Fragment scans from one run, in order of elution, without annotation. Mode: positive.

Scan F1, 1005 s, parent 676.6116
MZ | Int.
336.1456 | 633
337.1312 | 145
350.1945 | 429
351.1408 | 107
354.1776 | 82
449.2243 | 173
463.2410 | 276
464.2460 | 72
549.2635 | 487
550.2336 | 141
563.2733 | 999
564.2574 | 318
565.2534 | 141
674.2198 | 74

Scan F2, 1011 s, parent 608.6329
MZ | Int.
361.1781 | 914
381.3968 | 399
393.2719 | 650
422.1156 | 377
457.4594 | 541
496.2723 | 999
508.2718 | 555
563.4608 | 504
564.5242 | 525
570.3032 | 679
571.4593 | 547
575.3040 | 416
589.2299 | 426
591.4070 | 512

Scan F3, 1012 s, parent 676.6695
MZ | Int.
218.1352 | 62
336.1139 | 474
337.1841 | 84
350.1768 | 286
351.1893 | 66
354.1746 | 78
449.2510 | 124
463.2286 | 232
464.2140 | 62
549.2385 | 513
550.2028 | 88
563.2262 | 999
564.2268 | 276
565.2639 | 124

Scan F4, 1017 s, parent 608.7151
MZ | Int.
354.9630 | 999
409.1835 | 424
426.2643 | 491
438.7361 | 472
460.3033 | 428
483.2436 | 485
493.3033 | 442
531.9382 | 568
549.3069 | 499
552.2680 | 470
592.4165 | 920
593.4729 | 656
596.8344 | 741
607.1847 | 684

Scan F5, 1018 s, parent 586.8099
MZ | Int.
335.2072 | 39
354.2217 | 26
393.1977 | 39
416.2312 | 22
467.2633 | 21
473.2602 | 22
474.2706 | 558
475.3353 | 164
476.1982 | 33
530.3088 | 999
531.2959 | 361
532.3380 | 42
559.3845 | 26
570.4352 | 24

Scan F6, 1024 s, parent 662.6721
MZ | Int.
218.1328 | 77
219.1177 | 15
236.0705 | 18
336.1674 | 622
337.1535 | 170
338.1575 | 27
354.1387 | 78
355.1018 | 27
449.2146 | 275
450.2215 | 73
549.2371 | 999
550.2459 | 283
551.2635 | 88
607.2875 | 37

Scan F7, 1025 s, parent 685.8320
MZ | Int.
196.1322 | 84
214.1193 | 31
478.4306 | 21
482.3783 | 26
640.2985 | 999
641.2785 | 295
641.8505 | 22
642.2686 | 59
668.3751 | 34
674.9927 | 37
680.5770 | 22
681.2598 | 44
682.3540 | 24
683.4172 | 77

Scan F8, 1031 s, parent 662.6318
MZ | Int.
218.0927 | 39
336.1541 | 550
337.1432 | 138
338.1561 | 28
354.1374 | 73
355.1557 | 25
449.1963 | 247
450.1993 | 98
467.1429 | 19
516.8580 | 25
549.2473 | 999
550.2584 | 310
551.2366 | 112
607.2385 | 28

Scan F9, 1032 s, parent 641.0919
MZ | Int.
186.1654 | 65
196.0866 | 999
197.1532 | 130
214.0859 | 349
343.9710 | 54
427.2279 | 217
428.2206 | 101
521.2397 | 453
522.2817 | 109
527.2380 | 306
581.2213 | 64
612.3154 | 102
639.2770 | 191
639.4494 | 57

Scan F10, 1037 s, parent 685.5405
MZ | Int.
196.1684 | 86
355.0366 | 43
427.2043 | 66
429.0567 | 147
430.0310 | 98
640.2789 | 999
641.2690 | 371
666.6800 | 48
677.3907 | 46
678.6477 | 51
680.3615 | 44
680.9241 | 59
681.4402 | 95
683.3555 | 45

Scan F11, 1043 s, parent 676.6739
MZ | Int.
218.0416 | 108
232.1777 | 88
336.1702 | 701
337.2240 | 158
350.1544 | 382
449.2540 | 197
463.2163 | 256
464.2073 | 126
549.2559 | 486
550.2354 | 157
563.2422 | 999
564.2754 | 355
565.2822 | 182
673.8650 | 176

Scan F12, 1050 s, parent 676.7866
MZ | Int.
336.1658 | 568
337.1548 | 153
350.1512 | 264
351.1923 | 81
354.1306 | 86
449.2733 | 120
463.2165 | 217
464.2082 | 105
549.2402 | 403
550.2980 | 187
563.2493 | 999
564.2694 | 442
565.2142 | 126
673.9021 | 170

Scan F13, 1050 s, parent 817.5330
MZ | Int.
431.2529 | 293
477.2400 | 299
487.3408 | 317
737.5414 | 362
794.7693 | 248
795.5544 | 312
800.6178 | 274
801.4335 | 312
808.1480 | 297
808.5607 | 238
811.2031 | 246
812.5289 | 999
813.3438 | 298
814.2003 | 274

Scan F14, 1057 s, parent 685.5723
MZ | Int.
429.0223 | 260
640.3029 | 999
641.2809 | 202
664.4363 | 74
666.3788 | 88
666.6632 | 128
667.6545 | 82
670.6239 | 113
672.4800 | 94
674.3563 | 77
674.5499 | 113
674.8926 | 88
681.4959 | 170
683.4318 | 177

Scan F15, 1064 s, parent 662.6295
MZ | Int.
218.0489 | 53
236.1141 | 37
336.1454 | 655
337.1569 | 168
354.1807 | 60
449.2172 | 259
450.2173 | 112
495.3122 | 34
549.2461 | 999
550.2216 | 332
551.2363 | 185
552.3385 | 41
607.2974 | 160
608.2351 | 37

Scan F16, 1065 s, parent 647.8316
MZ | Int.
235.0871 | 100
291.0402 | 75
329.1561 | 143
347.1315 | 177
385.2025 | 307
386.1865 | 113
423.1735 | 75
441.2523 | 999
442.2725 | 242
535.2458 | 167
546.1090 | 62
591.3260 | 459
592.3480 | 189
635.2227 | 77

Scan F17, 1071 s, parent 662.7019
MZ | Int.
218.0978 | 52
236.1299 | 28
336.1571 | 532
337.1511 | 139
354.1519 | 72
449.2358 | 189
450.2125 | 74
495.2699 | 51
549.2637 | 999
550.2562 | 288
551.2891 | 249
552.2843 | 75
607.2725 | 270
608.2120 | 68

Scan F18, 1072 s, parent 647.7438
MZ | Int.
235.0575 | 92
291.0536 | 114
329.1450 | 124
336.1382 | 58
347.1476 | 172
385.1753 | 343
386.2043 | 88
441.2615 | 999
442.2184 | 254
535.1013 | 86
535.3004 | 93
591.2973 | 415
592.2847 | 171
640.3200 | 64

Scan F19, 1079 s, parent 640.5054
MZ | Int.
186.1551 | 68
196.1440 | 999
197.1339 | 197
214.1234 | 584
215.0512 | 61
314.0687 | 46
427.2090 | 282
428.2520 | 64
445.2132 | 74
527.2443 | 433
528.2421 | 155
612.2767 | 173
613.2352 | 69
622.2867 | 34

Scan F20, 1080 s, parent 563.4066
MZ | Int.
191.0534 | 509
251.2912 | 999
342.1780 | 486
463.1336 | 549
466.1796 | 533
498.7691 | 698
512.9594 | 518
518.9304 | 644
521.3309 | 601
541.2095 | 942
544.3601 | 781
546.7636 | 621
558.2625 | 465
561.4021 | 829

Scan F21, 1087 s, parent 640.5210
MZ | Int.
196.1405 | 999
197.1335 | 145
214.1224 | 596
215.0840 | 48
314.1357 | 49
399.2268 | 58
427.2378 | 409
428.2423 | 73
445.1857 | 42
527.2113 | 329
528.2090 | 124
612.2473 | 182
613.2022 | 43
614.2144 | 24

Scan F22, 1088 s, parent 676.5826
MZ | Int.
336.1467 | 537
337.1757 | 121
350.1974 | 326
351.1575 | 74
354.0857 | 70
449.2099 | 136
463.2296 | 263
464.2206 | 73
465.2236 | 83
549.2512 | 395
550.2252 | 120
563.2756 | 999
564.2682 | 332
565.2450 | 115

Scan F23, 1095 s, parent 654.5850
MZ | Int.
196.1129 | 999
197.1380 | 195
210.1134 | 938
214.1220 | 541
228.1628 | 300
427.2969 | 146
441.2100 | 225
527.2156 | 206
541.2579 | 339
542.2465 | 139
552.7197 | 942
553.7301 | 605
554.6743 | 202
626.2862 | 250

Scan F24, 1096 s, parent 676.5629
MZ | Int.
336.1218 | 612
337.1321 | 152
350.1739 | 327
351.2075 | 105
352.1324 | 86
354.2139 | 82
449.2145 | 110
463.2242 | 258
464.2819 | 85
549.2528 | 485
550.2123 | 163
563.2646 | 999
564.2476 | 371
565.2443 | 201

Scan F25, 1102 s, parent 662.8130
MZ | Int.
336.1677 | 653
337.1688 | 149
354.1346 | 84
449.2357 | 239
450.1778 | 71
495.2398 | 106
549.2544 | 999
550.2852 | 409
551.2603 | 578
552.2661 | 159
607.2714 | 664
608.2609 | 178
647.3602 | 86
648.4011 | 54

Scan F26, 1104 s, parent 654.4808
MZ | Int.
196.1244 | 693
210.1308 | 717
211.1292 | 101
214.1514 | 352
228.1571 | 316
427.3097 | 192
441.2850 | 255
527.2302 | 131
541.2928 | 399
552.7107 | 999
553.7274 | 682
554.6469 | 203
626.3294 | 270
640.3556 | 103

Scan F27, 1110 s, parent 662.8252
MZ | Int.
218.0825 | 79
336.1663 | 568
337.1484 | 116
354.1510 | 64
449.2253 | 238
450.2157 | 46
495.1926 | 89
549.2635 | 999
550.2646 | 322
551.2667 | 440
552.2319 | 162
607.3165 | 635
608.2841 | 184
647.3069 | 115

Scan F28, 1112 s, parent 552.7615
MZ | Int.
359.8560 | 106
361.8767 | 999
362.9030 | 118
471.6697 | 83
490.8286 | 85
491.0949 | 83
491.9980 | 90
492.5009 | 147
492.9405 | 97
493.5532 | 114
495.2914 | 116
497.0168 | 84
523.4286 | 158
523.8696 | 81

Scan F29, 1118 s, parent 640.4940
MZ | Int.
186.0965 | 79
196.1268 | 999
197.1337 | 93
214.0878 | 390
215.1337 | 44
314.1899 | 44
427.2146 | 264
428.2350 | 62
444.8322 | 35
527.2406 | 287
528.2192 | 70
529.2430 | 23
612.3066 | 142
613.2090 | 30

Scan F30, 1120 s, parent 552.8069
MZ | Int.
361.8644 | 999
362.8791 | 216
455.2715 | 118
472.3448 | 91
490.2960 | 89
491.0950 | 90
491.7115 | 112
492.0931 | 90
492.3999 | 160
493.1693 | 167
493.8232 | 121
507.0469 | 100
523.2479 | 119
523.9950 | 146

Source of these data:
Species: Fungi
Mass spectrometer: amaZon X
Preparation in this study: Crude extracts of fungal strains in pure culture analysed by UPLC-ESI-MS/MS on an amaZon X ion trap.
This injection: setting: root endosphere isolate; material: crude extract of pure fungal culture; method: UPLC-ESI-MS/MS, amaZon X
Dataset: Metabolomics-based chemotaxonomy of root endophytic fungi - UPLC-ESI-MS/MS dataset
Keywords: Endophytes, Fungi
Repository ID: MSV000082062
